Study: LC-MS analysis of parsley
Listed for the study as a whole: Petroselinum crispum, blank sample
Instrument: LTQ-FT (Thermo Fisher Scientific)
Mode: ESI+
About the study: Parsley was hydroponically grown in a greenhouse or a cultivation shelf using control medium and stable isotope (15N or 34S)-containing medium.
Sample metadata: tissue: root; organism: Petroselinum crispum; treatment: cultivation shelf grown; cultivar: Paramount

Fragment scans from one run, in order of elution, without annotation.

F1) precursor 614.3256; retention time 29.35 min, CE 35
[
275.0762 : 21,
318.8986 : 10,
356.3398 : 51,
366.4043 : 13,
385.2947 : 13,
407.9680 : 11,
412.4333 : 9,
422.4187 : 21,
435.2230 : 9,
464.7451 : 20,
466.0347 : 13,
466.9492 : 10,
472.1854 : 15,
480.2975 : 40,
482.0580 : 78,
484.4365 : 22,
498.5687 : 38,
522.3325 : 12,
524.5064 : 8,
528.0030 : 100,
532.1557 : 35,
536.5933 : 9,
567.2055 : 9,
568.1210 : 33,
570.3909 : 10,
574.0217 : 16,
596.3281 : 73,
597.6589 : 11
]

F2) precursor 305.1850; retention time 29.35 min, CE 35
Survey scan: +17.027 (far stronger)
[
112.0881 : 29,
129.1361 : 17,
145.0336 : 9,
155.0309 : 58,
177.0352 : 74,
233.2023 : 15,
234.1946 : 100,
248.1315 : 48,
287.2031 : 6
]

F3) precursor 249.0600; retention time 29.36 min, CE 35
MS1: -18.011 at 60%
[
177.0311 : 100,
178.0428 : 43,
231.0183 : 5
]

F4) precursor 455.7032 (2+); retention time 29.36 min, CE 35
[
420.1599 : 15,
421.2719 : 26,
438.1693 : 100,
439.0854 : 5,
728.4167 : 5
]

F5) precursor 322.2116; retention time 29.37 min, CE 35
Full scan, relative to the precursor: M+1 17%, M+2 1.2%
[
146.0988 : 4,
155.0966 : 8,
156.1026 : 8,
177.0768 : 8,
178.0509 : 11,
235.1662 : 24,
236.1609 : 4,
248.1845 : 9,
249.1709 : 34,
250.1599 : 6,
266.2098 : 8,
268.1710 : 57,
305.2527 : 14,
306.2405 : 100,
307.2580 : 19
]

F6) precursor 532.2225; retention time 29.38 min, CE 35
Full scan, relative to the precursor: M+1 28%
[
233.1674 : 6,
253.2163 : 8,
281.0750 : 11,
298.8700 : 30,
317.1516 : 27,
320.2524 : 9,
334.9539 : 78,
352.7298 : 100,
353.4150 : 7,
370.2371 : 5,
403.1676 : 10,
416.6562 : 11,
459.1406 : 14,
461.1318 : 5,
488.3992 : 37,
496.2514 : 8,
504.2129 : 5,
512.5130 : 9,
514.3466 : 29,
515.1196 : 7
]

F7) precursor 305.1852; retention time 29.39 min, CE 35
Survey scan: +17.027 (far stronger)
[
112.0531 : 28,
129.0954 : 20,
144.9772 : 7,
155.0385 : 55,
175.1652 : 7,
177.0720 : 67,
233.1302 : 13,
234.1431 : 100,
248.1371 : 43,
287.2141 : 8
]

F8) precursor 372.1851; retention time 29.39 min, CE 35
[
114.9305 : 8,
192.9453 : 4,
222.9281 : 19,
240.0394 : 4,
258.7691 : 42,
294.2526 : 10,
295.0344 : 100,
308.9324 : 4,
327.1631 : 11,
335.9366 : 6,
353.4253 : 14,
354.1728 : 32,
354.9186 : 58,
362.9017 : 8
]

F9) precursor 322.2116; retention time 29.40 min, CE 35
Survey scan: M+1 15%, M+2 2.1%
[
146.1069 : 4,
155.1079 : 9,
156.0719 : 8,
177.0057 : 9,
178.0082 : 11,
234.1420 : 11,
235.1432 : 28,
236.2097 : 6,
249.1874 : 33,
250.2322 : 6,
266.1948 : 9,
268.1795 : 100,
306.2687 : 97,
307.3451 : 20
]

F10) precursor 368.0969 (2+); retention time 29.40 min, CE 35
[
206.0663 : 100
]

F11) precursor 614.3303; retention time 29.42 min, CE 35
[
325.0376 : 18,
347.2250 : 24,
356.3711 : 21,
379.8452 : 28,
388.1386 : 22,
398.1065 : 23,
400.4188 : 52,
428.3346 : 22,
434.2454 : 19,
452.1970 : 39,
457.2175 : 31,
465.3933 : 40,
474.6716 : 22,
481.4677 : 26,
483.9731 : 68,
485.1979 : 26,
491.9993 : 31,
498.5114 : 67,
499.3163 : 32,
507.0928 : 26,
521.4252 : 27,
548.4394 : 19,
550.2669 : 100,
551.3841 : 29,
567.3738 : 79,
578.3274 : 23,
596.1385 : 87,
605.5764 : 40
]

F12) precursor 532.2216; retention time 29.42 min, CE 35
[
270.1537 : 5,
281.1259 : 10,
299.1310 : 27,
317.0504 : 27,
320.2654 : 6,
335.0035 : 91,
348.7031 : 4,
352.3383 : 40,
353.0090 : 100,
385.0997 : 6,
399.0764 : 6,
403.2373 : 6,
444.2282 : 7,
459.1231 : 18,
471.2440 : 5,
488.3222 : 46,
495.5410 : 7,
496.3220 : 12,
513.3372 : 11,
514.2972 : 38,
524.3282 : 7
]

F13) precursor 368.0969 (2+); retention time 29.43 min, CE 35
[
205.9973 : 100
]

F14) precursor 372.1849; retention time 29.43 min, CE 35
[
115.0579 : 4,
128.9065 : 4,
132.9426 : 5,
146.9735 : 5,
163.1056 : 8,
173.9826 : 5,
192.9158 : 14,
222.8618 : 18,
240.1535 : 5,
240.8454 : 11,
258.3050 : 28,
258.9608 : 29,
276.8476 : 5,
295.0340 : 100,
299.9192 : 4,
301.1548 : 7,
306.0958 : 6,
308.8845 : 5,
313.1138 : 5,
336.0803 : 24,
337.0518 : 6,
348.9378 : 5,
354.1612 : 80,
354.9835 : 96,
363.2757 : 6,
364.0051 : 4
]

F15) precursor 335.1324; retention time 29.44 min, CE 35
[
137.0305 : 8,
155.0555 : 10,
173.0480 : 37,
191.0648 : 10,
213.1786 : 4,
289.0870 : 12,
299.1517 : 14,
317.1484 : 100,
318.3898 : 4
]

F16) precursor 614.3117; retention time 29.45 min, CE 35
[
228.9748 : 11,
247.0195 : 14,
342.1520 : 15,
344.3076 : 10,
385.4308 : 29,
391.4141 : 12,
406.2303 : 9,
408.1758 : 14,
417.4526 : 24,
418.3875 : 14,
434.2308 : 16,
440.4305 : 30,
441.5176 : 10,
452.4980 : 27,
466.1085 : 12,
467.0903 : 8,
475.5461 : 15,
482.2804 : 35,
488.4299 : 12,
498.3419 : 40,
499.7275 : 43,
524.0521 : 12,
536.4161 : 7,
567.9688 : 32,
577.4644 : 9,
582.3098 : 8,
596.2050 : 100,
597.0737 : 11
]

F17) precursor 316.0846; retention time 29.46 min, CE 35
[
121.9464 : 100,
195.0584 : 41,
255.9767 : 5,
267.0952 : 4,
270.1069 : 7,
275.1324 : 6,
298.0292 : 21,
298.7819 : 4
]

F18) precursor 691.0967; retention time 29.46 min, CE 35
[
273.0686 : 28,
322.1674 : 10,
336.8417 : 14,
348.1262 : 13,
349.3083 : 16,
357.9633 : 16,
361.1292 : 14,
365.0327 : 34,
377.2600 : 15,
384.1008 : 15,
397.0910 : 10,
398.4149 : 14,
426.9848 : 18,
462.9951 : 10,
499.2847 : 44,
500.0797 : 12,
511.4037 : 19,
528.2984 : 43,
529.1651 : 38,
550.1677 : 15,
557.2898 : 11,
561.2808 : 45,
575.3165 : 49,
645.3187 : 11,
646.4554 : 17,
672.3005 : 100,
673.4014 : 48,
678.9534 : 86
]

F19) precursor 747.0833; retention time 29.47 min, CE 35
[
232.8781 : 16,
260.9919 : 100,
321.1932 : 18,
361.0889 : 27,
371.0636 : 35,
394.9103 : 31,
397.4417 : 29,
406.2495 : 70,
406.8958 : 24,
450.5356 : 18,
453.2881 : 81,
472.3030 : 17,
523.0237 : 15,
525.1704 : 28,
558.2793 : 16,
571.3881 : 25,
583.3952 : 19,
585.0718 : 13,
647.8937 : 69,
657.3141 : 22,
672.3317 : 19,
674.5416 : 14,
685.2340 : 34,
701.0628 : 25,
702.3757 : 18,
710.8860 : 52,
721.6500 : 21,
728.4066 : 84
]

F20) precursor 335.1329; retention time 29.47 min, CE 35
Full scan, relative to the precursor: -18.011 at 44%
[
126.9529 : 5,
136.9568 : 7,
154.9996 : 11,
173.0328 : 42,
190.9607 : 26,
213.0817 : 5,
260.2603 : 5,
289.1598 : 24,
290.9683 : 5,
299.1901 : 12,
316.3087 : 15,
317.1798 : 100,
325.9349 : 16
]

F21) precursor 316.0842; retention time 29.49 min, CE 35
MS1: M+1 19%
[
116.0951 : 4,
122.0040 : 100,
195.1056 : 41,
241.1803 : 5,
270.0219 : 7,
298.0269 : 24,
298.8384 : 6,
306.9207 : 4
]

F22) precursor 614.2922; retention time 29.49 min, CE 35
[
182.1257 : 11,
246.9511 : 15,
280.2213 : 9,
320.1705 : 25,
401.2559 : 14,
416.4442 : 11,
432.8041 : 32,
451.1627 : 42,
467.3336 : 35,
476.0016 : 12,
480.2521 : 24,
485.1166 : 29,
493.3547 : 20,
498.5102 : 85,
499.3421 : 11,
502.7824 : 9,
522.9305 : 20,
527.5616 : 12,
531.7192 : 18,
542.5919 : 12,
543.2660 : 10,
569.2673 : 27,
570.4007 : 23,
577.2139 : 14,
579.3073 : 30,
596.0015 : 100,
604.6948 : 10,
605.7108 : 47
]

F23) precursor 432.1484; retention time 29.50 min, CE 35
[
132.9476 : 4,
138.0312 : 44,
145.0482 : 5,
180.1235 : 10,
246.0257 : 17,
252.1010 : 5,
259.1409 : 10,
264.1698 : 8,
270.0619 : 16,
282.1785 : 13,
284.2258 : 15,
285.1812 : 8,
295.0935 : 16,
300.0382 : 100,
303.0773 : 4,
323.3466 : 7,
413.2617 : 18,
414.1262 : 23,
421.4251 : 6
]

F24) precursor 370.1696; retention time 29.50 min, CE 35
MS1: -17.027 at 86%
[
154.9731 : 4,
172.8924 : 6,
190.9635 : 31,
206.0741 : 10,
207.1026 : 5,
208.0537 : 9,
299.0000 : 30,
317.0186 : 29,
327.1611 : 5,
334.0212 : 15,
335.0423 : 100,
352.1640 : 46,
352.9643 : 45,
361.2733 : 4
]

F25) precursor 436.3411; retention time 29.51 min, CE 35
[
149.1487 : 4,
289.1619 : 8,
307.0823 : 4,
390.9233 : 100,
401.3413 : 6,
418.3474 : 18,
419.3322 : 17,
427.0385 : 4
]

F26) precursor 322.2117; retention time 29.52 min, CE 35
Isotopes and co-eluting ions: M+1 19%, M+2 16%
[
146.1560 : 6,
155.0566 : 13,
177.0696 : 19,
234.1058 : 35,
248.1964 : 38,
251.2369 : 5,
265.1961 : 8,
304.3566 : 13,
305.2499 : 100
]

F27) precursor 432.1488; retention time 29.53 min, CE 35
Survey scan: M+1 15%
[
137.9415 : 29,
180.1237 : 8,
216.1427 : 4,
234.1395 : 5,
241.0868 : 5,
246.1310 : 9,
251.8983 : 6,
259.0406 : 6,
264.1909 : 11,
266.2090 : 5,
270.1996 : 18,
277.1010 : 6,
282.0996 : 16,
284.2323 : 18,
285.1583 : 6,
295.0326 : 23,
300.0829 : 100,
323.2017 : 8,
396.2961 : 4,
413.3120 : 38,
414.1951 : 28
]

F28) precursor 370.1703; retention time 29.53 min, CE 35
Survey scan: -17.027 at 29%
[
173.0081 : 6,
191.0587 : 18,
206.0046 : 11,
207.0413 : 8,
208.1720 : 7,
299.0827 : 36,
316.9033 : 23,
324.0704 : 4,
326.3950 : 6,
333.3788 : 6,
335.1340 : 100,
340.2221 : 4,
352.0289 : 23,
352.9375 : 68,
361.0098 : 8
]

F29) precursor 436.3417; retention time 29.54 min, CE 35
[
288.9860 : 5,
361.2467 : 4,
391.0163 : 100,
401.3090 : 6,
418.2383 : 14,
419.3754 : 15
]

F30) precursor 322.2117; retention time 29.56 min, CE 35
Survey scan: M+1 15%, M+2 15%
[
146.0902 : 6,
155.1466 : 12,
176.9952 : 18,
234.1595 : 34,
248.2056 : 40,
251.1684 : 6,
265.1935 : 9,
304.3475 : 14,
305.2449 : 100
]

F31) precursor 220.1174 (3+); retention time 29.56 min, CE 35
[
90.0014 : 40,
116.0361 : 5,
174.0733 : 5,
184.1401 : 26,
202.0853 : 100
]

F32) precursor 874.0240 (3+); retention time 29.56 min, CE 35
[
318.4506 : 7,
349.2900 : 13,
436.9775 : 11,
550.1165 : 15,
562.1521 : 22,
572.9426 : 20,
573.6310 : 25,
595.5605 : 9,
616.4493 : 12,
643.5336 : 21,
662.3364 : 14,
694.2987 : 25,
697.7707 : 22,
707.1176 : 28,
711.0691 : 14,
727.2115 : 13,
728.2479 : 8,
745.4587 : 71,
784.0063 : 16,
807.8354 : 100,
812.5146 : 22,
824.9566 : 13,
830.7636 : 14,
842.5344 : 16,
855.2542 : 16,
856.0677 : 18,
856.7471 : 14,
1285.9169 : 7
]

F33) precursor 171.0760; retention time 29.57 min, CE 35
[
72.0706 : 12,
89.0553 : 76,
109.0984 : 15,
113.0156 : 5,
125.0874 : 7,
126.0596 : 4,
128.9543 : 9,
129.9199 : 100,
135.1112 : 6,
139.1664 : 6,
143.0892 : 26,
150.1620 : 12,
153.0327 : 64,
154.0659 : 9
]

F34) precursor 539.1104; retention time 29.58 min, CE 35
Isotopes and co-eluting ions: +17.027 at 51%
[
210.9585 : 7,
235.1737 : 5,
317.1937 : 6,
334.1544 : 24,
371.9548 : 5,
375.3409 : 12,
376.6890 : 29,
377.3938 : 5,
391.4034 : 10,
392.2551 : 47,
400.1520 : 6,
406.3721 : 8,
408.4945 : 5,
409.1488 : 100,
410.0717 : 27,
417.2270 : 5,
421.2841 : 7,
434.8693 : 7,
441.5038 : 6,
474.6564 : 10,
475.7136 : 10,
477.3021 : 6,
479.0947 : 7,
493.3928 : 8,
495.3027 : 7,
501.3366 : 8,
520.4990 : 14,
521.2468 : 71
]

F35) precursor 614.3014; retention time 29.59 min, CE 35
[
274.0514 : 12,
286.2820 : 7,
301.3293 : 5,
308.3196 : 6,
320.0964 : 9,
322.3116 : 9,
356.2293 : 10,
393.1777 : 16,
397.7980 : 17,
424.0931 : 7,
429.2078 : 6,
451.7341 : 10,
472.3040 : 41,
479.8605 : 15,
480.6512 : 12,
485.2532 : 8,
488.4264 : 10,
498.5576 : 12,
499.2960 : 11,
506.8134 : 5,
540.4395 : 9,
548.2236 : 21,
553.2591 : 15,
568.1635 : 30,
579.1287 : 10,
596.0185 : 100,
596.8245 : 22,
597.4753 : 9
]

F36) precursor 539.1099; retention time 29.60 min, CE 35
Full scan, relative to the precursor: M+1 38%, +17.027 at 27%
[
210.1946 : 4,
298.0375 : 7,
311.3563 : 4,
333.9741 : 22,
361.1260 : 8,
364.1869 : 9,
375.2302 : 8,
376.2886 : 45,
377.2297 : 23,
392.2015 : 15,
409.0981 : 100,
410.1243 : 43,
436.0601 : 9,
436.7019 : 11,
448.7037 : 7,
464.3192 : 7,
468.4714 : 7,
474.9089 : 17,
485.3920 : 8,
486.8722 : 4,
493.2778 : 9,
495.1904 : 5,
499.8829 : 6,
503.5162 : 5,
517.3377 : 7,
520.2142 : 4,
521.3371 : 98,
522.1895 : 8
]

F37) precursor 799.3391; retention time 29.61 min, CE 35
[
245.3054 : 21,
317.1782 : 5,
367.0789 : 9,
377.2203 : 22,
403.2773 : 27,
457.0887 : 7,
467.0172 : 5,
478.1706 : 11,
481.4955 : 7,
499.4363 : 48,
509.2775 : 10,
532.3292 : 9,
535.2928 : 100,
595.4716 : 19,
613.4450 : 28,
622.5309 : 12,
631.3914 : 10,
636.9353 : 5,
641.5297 : 12,
648.9027 : 7,
649.5839 : 13,
667.4208 : 79,
709.3228 : 14,
710.5966 : 15,
745.4734 : 12,
753.4290 : 9,
763.5286 : 8,
781.7836 : 10
]

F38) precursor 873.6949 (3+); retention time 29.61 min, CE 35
[
349.3914 : 24,
410.2785 : 15,
414.3820 : 11,
417.1526 : 15,
562.4376 : 27,
572.4319 : 58,
616.3027 : 16,
621.4963 : 11,
643.3773 : 26,
667.5809 : 15,
670.2532 : 47,
686.6071 : 17,
691.3525 : 49,
694.0685 : 49,
718.5218 : 12,
723.5569 : 15,
728.0462 : 72,
741.9507 : 43,
754.3325 : 11,
764.1996 : 14,
775.0792 : 9,
798.2527 : 21,
801.5616 : 12,
842.6180 : 16,
855.5921 : 74,
856.4699 : 100,
857.4346 : 49,
1213.7490 : 41
]

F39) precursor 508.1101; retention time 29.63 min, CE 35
[
171.0478 : 66,
260.1157 : 100,
302.1350 : 6,
350.1673 : 5,
379.2258 : 5,
454.2143 : 6,
472.1682 : 28,
490.2331 : 37
]

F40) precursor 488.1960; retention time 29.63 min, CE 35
[
179.2335 : 6,
248.7606 : 6,
255.1120 : 17,
273.1469 : 100,
277.1642 : 6,
291.0669 : 81,
308.0175 : 28,
308.7992 : 67,
322.2365 : 8,
341.1833 : 11,
355.0549 : 8,
356.2004 : 8,
359.3597 : 10,
366.8146 : 9,
367.4266 : 11,
406.9169 : 6,
413.2502 : 6,
417.0662 : 12,
419.8343 : 8,
424.9820 : 9,
435.0790 : 18,
444.1813 : 11,
445.3050 : 7,
448.3295 : 9,
453.0586 : 29,
470.0356 : 34,
470.7879 : 15,
476.9998 : 11
]

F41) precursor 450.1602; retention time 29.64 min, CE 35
[
139.1634 : 10,
149.8838 : 25,
229.2510 : 11,
229.9293 : 7,
240.8406 : 9,
246.1555 : 100,
258.8682 : 15,
270.7730 : 32,
287.1636 : 9,
288.0693 : 10,
293.7455 : 11,
300.9625 : 29,
301.7124 : 9,
303.0749 : 23,
312.2159 : 12,
318.3320 : 23,
319.1295 : 39,
328.3822 : 10,
353.7271 : 7,
358.4139 : 7,
396.3745 : 14,
403.2108 : 10,
404.1639 : 11,
406.2534 : 11,
407.0201 : 7,
408.9588 : 9,
431.1252 : 31,
432.2453 : 69
]

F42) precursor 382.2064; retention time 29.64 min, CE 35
[
167.0658 : 100,
218.9638 : 6,
220.0831 : 31,
264.2175 : 5,
277.2130 : 6,
307.2739 : 5,
310.9284 : 10,
328.8382 : 30,
336.1513 : 18,
345.3873 : 9,
346.0709 : 13,
347.0599 : 33,
363.0777 : 7,
364.1402 : 45,
364.7621 : 14,
365.3861 : 7,
373.2892 : 8
]

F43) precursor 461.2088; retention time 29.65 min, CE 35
[
242.0817 : 100,
443.2733 : 10,
452.2753 : 5
]

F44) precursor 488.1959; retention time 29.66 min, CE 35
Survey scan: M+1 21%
[
228.0384 : 4,
254.9886 : 12,
272.9499 : 100,
290.9846 : 90,
308.2201 : 34,
309.0069 : 63,
319.9063 : 5,
326.1252 : 7,
341.0416 : 13,
355.2338 : 12,
356.0915 : 7,
359.2710 : 9,
367.1666 : 11,
401.9259 : 7,
413.0032 : 9,
415.8318 : 5,
417.0125 : 4,
422.9969 : 4,
434.7248 : 14,
435.4032 : 10,
444.3545 : 8,
452.2819 : 9,
453.0690 : 24,
464.3717 : 4,
470.2709 : 24,
471.2330 : 13
]

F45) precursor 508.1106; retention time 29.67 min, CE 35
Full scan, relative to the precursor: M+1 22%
[
170.9133 : 73,
260.0262 : 100,
302.1372 : 5,
454.1350 : 6,
472.0981 : 26,
490.0921 : 37
]

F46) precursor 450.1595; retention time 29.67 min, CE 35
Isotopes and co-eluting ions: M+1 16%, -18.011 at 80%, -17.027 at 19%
[
139.0067 : 18,
150.1040 : 11,
215.0510 : 16,
228.1573 : 16,
229.1295 : 19,
241.1684 : 15,
246.1339 : 22,
252.9494 : 13,
258.7324 : 28,
270.8975 : 45,
275.8848 : 10,
278.2320 : 10,
285.1227 : 8,
288.0801 : 12,
295.1474 : 62,
300.9141 : 47,
305.2144 : 8,
312.1146 : 24,
318.6855 : 13,
321.2037 : 15,
329.3142 : 16,
360.0479 : 14,
362.0862 : 12,
404.1690 : 38,
415.3487 : 18,
431.2584 : 59,
432.2392 : 100,
433.1565 : 61
]

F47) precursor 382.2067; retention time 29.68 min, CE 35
[
121.1306 : 7,
167.1214 : 100,
185.1928 : 7,
218.9834 : 6,
220.0393 : 25,
307.2061 : 5,
311.1593 : 15,
329.1105 : 35,
335.3276 : 6,
336.2906 : 4,
345.7687 : 5,
347.3003 : 18,
363.4311 : 8,
364.3731 : 48,
365.1857 : 14,
372.8309 : 5,
373.6924 : 5
]

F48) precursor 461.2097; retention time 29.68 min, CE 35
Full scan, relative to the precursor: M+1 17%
[
242.1682 : 100,
443.2769 : 13
]

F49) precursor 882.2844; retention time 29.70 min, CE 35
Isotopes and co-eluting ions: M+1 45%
[
291.2027 : 8,
362.0364 : 6,
456.0707 : 33,
504.3278 : 21,
607.6291 : 60,
641.4036 : 36,
681.8514 : 14,
705.9125 : 41,
719.5356 : 9,
748.1594 : 29,
752.6717 : 55,
810.2009 : 18,
819.6779 : 10,
824.1266 : 41,
837.7448 : 100,
864.3893 : 55,
865.5894 : 13
]

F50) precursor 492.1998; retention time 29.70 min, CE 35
[
308.1523 : 8,
309.1469 : 9,
327.1893 : 6,
331.1870 : 5,
344.1618 : 7,
345.2014 : 11,
362.2095 : 21,
364.2789 : 8,
403.2045 : 10,
438.1670 : 36,
456.2057 : 52,
474.1561 : 100
]

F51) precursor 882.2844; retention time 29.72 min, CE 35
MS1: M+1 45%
[
606.5483 : 42,
663.9257 : 59,
685.8216 : 51,
703.4708 : 22,
721.3630 : 65,
728.9099 : 68,
729.6338 : 20,
752.8105 : 65,
782.5047 : 16,
847.6519 : 17,
864.5889 : 100
]
